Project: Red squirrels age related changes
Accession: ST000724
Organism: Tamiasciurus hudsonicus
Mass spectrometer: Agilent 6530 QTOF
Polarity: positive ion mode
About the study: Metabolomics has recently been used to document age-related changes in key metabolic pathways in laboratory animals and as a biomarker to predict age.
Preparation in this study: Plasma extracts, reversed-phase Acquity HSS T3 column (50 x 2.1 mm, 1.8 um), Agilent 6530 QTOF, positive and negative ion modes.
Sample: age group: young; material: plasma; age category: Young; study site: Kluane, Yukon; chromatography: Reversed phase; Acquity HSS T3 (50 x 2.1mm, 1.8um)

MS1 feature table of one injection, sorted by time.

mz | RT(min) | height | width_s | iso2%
141.005 | 0.50 | 5.4e3 | 3 | -
167.013 | 0.50 | 3.8e3 | 4 | -
143.001 | 0.50 | 3.2e3 | 3 | -
84.960 | 0.50 | 1.7e4 | 4 | -
114.988 | 0.50 | 7.7e3 | 3 | -
128.019 | 0.50 | 7.1e3 | 3 | -
142.032 | 0.50 | 5.6e3 | 3 | -
126.983 | 0.50 | 3.1e3 | 2 | -
99.979 | 0.50 | 2.7e3 | 3 | -
225.988 | 0.51 | 7.0e3 | 2 | -
224.990 | 0.51 | 6.8e3 | 3 | -
66.019 | 0.51 | 6.4e3 | 3 | -
68.982 | 0.51 | 5.5e3 | 3 | -
116.070 | 0.52 | 1.2e4 | 3 | -
130.086 | 0.52 | 1.1e4 | 2 | -
115.086 | 0.52 | 7.4e3 | 3 | -
239.967 | 0.52 | 3.4e3 | 2 | -
64.016 | 0.53 | 9.9e3 | 3 | -
146.165 | 0.53 | 9.6e3 | 4 | -
408.919 | 0.54 | 1.6e4 | 3 | -
169.094 | 0.54 | 7.8e3 | 3 | -
155.079 | 0.54 | 6.7e3 | 4 | -
288.921 | 0.54 | 4.2e3 | 3 | -
327.052 | 0.55 | 9.6e3 | 3 | -
544.894 | 0.55 | 8.8e3 | 2 | 18
476.906 | 0.55 | 8.2e3 | 2 | -
177.061 | 0.55 | 8.1e3 | 4 | -
313.036 | 0.55 | 7.4e3 | 3 | -
816.844 | 0.55 | 7.0e3 | 2 | -
884.832 | 0.55 | 6.8e3 | 2 | -
748.857 | 0.55 | 6.8e3 | 2 | -
516.996 | 0.55 | 4.5e3 | 2 | -
531.012 | 0.55 | 4.1e3 | 3 | -
463.025 | 0.55 | 3.5e3 | 2 | -
759.851 | 0.55 | 3.2e3 | 2 | -
259.063 | 0.55 | 3.2e3 | 4 | -
827.839 | 0.55 | 2.8e3 | 2 | -
446.888 | 0.55 | 7.7e3 | 2 | -
804.842 | 0.55 | 7.4e3 | 2 | -
378.900 | 0.55 | 7.1e3 | 2 | -
174.938 | 0.55 | 5.1e3 | 3 | -
514.876 | 0.55 | 4.4e3 | 2 | -
907.825 | 0.55 | 4.0e3 | 2 | -
245.048 | 0.55 | 2.8e3 | 2 | -
368.883 | 0.56 | 1.5e4 | 2 | -
164.920 | 0.56 | 1.4e4 | 2 | -
106.951 | 0.56 | 4.3e3 | 3 | -
420.886 | 0.57 | 1.8e4 | 2 | -
412.852 | 0.57 | 7.7e3 | 2 | -
208.891 | 0.58 | 1.7e4 | 3 | -
402.825 | 0.58 | 6.5e3 | 2 | -
460.783 | 0.58 | 5.4e3 | 3 | -
148.935 | 0.58 | 5.2e3 | 4 | -
332.840 | 0.58 | 5.0e3 | 3 | -
586.730 | 0.58 | 4.7e3 | 2 | -
528.771 | 0.58 | 4.2e3 | 2 | -
458.786 | 0.58 | 4.0e3 | 3 | -
210.888 | 0.58 | 3.0e3 | 3 | -
200.041 | 0.59 | 5.0e3 | 2 | -
394.794 | 0.59 | 3.4e3 | 3 | -
518.741 | 0.59 | 3.4e3 | 3 | -
197.100 | 0.60 | 9.2e3 | 2 | -
382.766 | 0.60 | 5.5e3 | 3 | -
440.726 | 0.60 | 4.2e3 | 3 | -
380.769 | 0.60 | 4.0e3 | 2 | -
384.763 | 0.60 | 3.9e3 | 3 | -
442.722 | 0.60 | 3.9e3 | 3 | -
498.685 | 0.60 | 3.1e3 | 3 | -
500.680 | 0.60 | 2.8e3 | 3 | -
324.808 | 0.60 | 5.7e3 | 3 | -
140.903 | 0.60 | 4.5e3 | 3 | -
568.668 | 0.60 | 3.2e3 | 2 | -
334.836 | 0.60 | 3.2e3 | 3 | -
510.710 | 0.60 | 3.1e3 | 2 | -
782.437 | 0.63 | 3.9e3 | 3 | -
254.127 | 0.64 | 1.5e4 | 2 | -
378.903 | 0.64 | 1.3e4 | 2 | -
279.170 | 0.64 | 1.3e4 | 2 | -
320.944 | 0.64 | 1.3e4 | 3 | -
74.042 | 0.64 | 4.4e3 | 2 | -
278.004 | 0.64 | 4.4e3 | 2 | -
114.045 | 0.65 | 1.3e4 | 3 | -
223.070 | 0.65 | 1.0e4 | 3 | -
241.080 | 0.65 | 5.9e3 | 3 | -
175.037 | 0.65 | 4.7e3 | 5 | -
181.009 | 0.65 | 1.7e4 | 3 | -
320.208 | 0.65 | 1.3e4 | 2 | -
150.054 | 0.66 | 1.4e4 | 3 | -
90.036 | 0.66 | 1.2e4 | 4 | -
195.147 | 0.66 | 1.1e4 | 2 | -
129.044 | 0.66 | 7.5e3 | 4 | -
176.019 | 0.66 | 6.3e3 | 3 | -
237.158 | 0.66 | 6.1e3 | 2 | -
177.136 | 0.67 | 5.9e3 | 2 | -
191.078 | 0.67 | 4.5e3 | 3 | -
361.144 | 0.67 | 4.2e3 | 3 | -
178.043 | 0.67 | 3.3e3 | 5 | -
320.062 | 0.67 | 3.2e3 | 3 | -
104.051 | 0.67 | 2.8e3 | 2 | -
283.141 | 0.67 | 2.8e3 | 3 | -
